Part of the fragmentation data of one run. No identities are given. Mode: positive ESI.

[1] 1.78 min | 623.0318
Peak m/z	Rel. Int.
289.932	5
331.944	9
351.951	7
353.948	5
393.962	17
413.970	12
415.968	10
455.984	19
457.979	5
475.988	17
477.985	34
540.004	89
541.005	8
558.015	31
623.032	100

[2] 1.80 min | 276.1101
Peak m/z	Rel. Int.
111.017	17
118.039	13
119.047	100
120.053	16
167.064	3
184.093	5
188.051	7
212.090	5
230.101	47
231.104	6

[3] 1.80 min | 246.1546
Peak m/z	Rel. Int.
84.998	100
130.041	4
131.025	3
144.078	14
145.041	4
157.043	3
159.021	4
161.037	18
174.047	35
175.054	19
185.040	46
186.036	6
187.056	7
187.076	8
189.035	22
202.068	71
203.051	13
204.050	3
246.153	7

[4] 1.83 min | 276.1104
Peak m/z	Rel. Int.
111.017	15
118.039	13
119.047	100
120.053	12
146.037	4
184.091	5
188.051	8
212.089	4
230.101	52
231.105	5

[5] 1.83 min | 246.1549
Peak m/z	Rel. Int.
84.999	100
86.002	3
129.047	4
131.025	4
131.060	3
144.080	5
145.042	7
161.038	13
173.037	4
174.047	51
175.055	24
185.041	45
186.041	4
187.058	10
187.075	10
189.035	15
202.067	98
203.053	14
213.035	5
246.154	12

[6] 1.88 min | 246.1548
Peak m/z	Rel. Int.
84.998	100
86.002	4
86.067	6
144.078	5
161.037	4
174.047	12
175.054	5
185.041	9
187.076	8
202.068	16
203.053	3
246.154	9

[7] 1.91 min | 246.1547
Peak m/z	Rel. Int.
84.998	100
86.002	5
86.066	11
144.079	7
174.047	3
187.077	8
202.068	5
246.154	11

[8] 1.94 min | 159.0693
Peak m/z	Rel. Int.
77.008	4
90.017	6
91.025	9
103.027	12
105.039	10
115.028	84
116.027	12
117.031	83
118.038	13
124.945	6
130.040	100
131.047	10
132.056	54
133.057	10
140.027	16
141.033	10
142.042	24
143.048	17
144.058	11
145.036	5
157.055	5
159.070	20

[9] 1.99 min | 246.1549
Peak m/z	Rel. Int.
84.998	100
86.067	11
144.078	8
187.076	6
246.156	10

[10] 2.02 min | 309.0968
Peak m/z	Rel. Int.
84.050	39
110.044	7
120.058	5
129.077	7
134.073	5
144.056	4
153.084	5
162.000	4
180.005	8
190.030	7
192.008	19
198.090	5
218.064	100
219.067	15
223.092	4
245.075	91
246.079	13
263.088	40

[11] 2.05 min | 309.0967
Peak m/z	Rel. Int.
70.033	4
84.016	6
84.051	41
85.052	6
95.056	6
98.957	4
103.024	5
120.053	5
123.054	5
136.052	4
144.056	4
179.067	4
180.009	5
186.087	4
192.011	13
194.064	4
204.064	4
207.005	4
218.065	100
219.060	5
235.106	4
245.077	70
246.078	9
263.088	28
289.105	7
307.115	4
309.097	5

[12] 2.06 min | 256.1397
Peak m/z	Rel. Int.
82.034	35
84.051	6
84.999	11
94.038	14
98.067	8
98.958	9
109.075	6
110.033	9
115.048	6
120.017	7
134.938	7
136.968	5
140.048	7
142.064	39
143.045	8
148.988	6
150.067	8
150.105	18
154.065	8
158.998	8
196.114	49
200.071	6
210.130	42
217.062	6
228.146	7
233.050	6
238.105	7
256.138	100

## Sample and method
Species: Coprinus comatus
Acquired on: impact HD
Study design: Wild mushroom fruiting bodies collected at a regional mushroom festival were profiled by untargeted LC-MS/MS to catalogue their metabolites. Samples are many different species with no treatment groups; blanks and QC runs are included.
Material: mushroom fruiting body tissue
Setting: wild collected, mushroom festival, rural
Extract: methanol
Study: Mount Pisgah Mushrooms 2019 Samples
Keywords: Mushrooms, Mount Pisgah
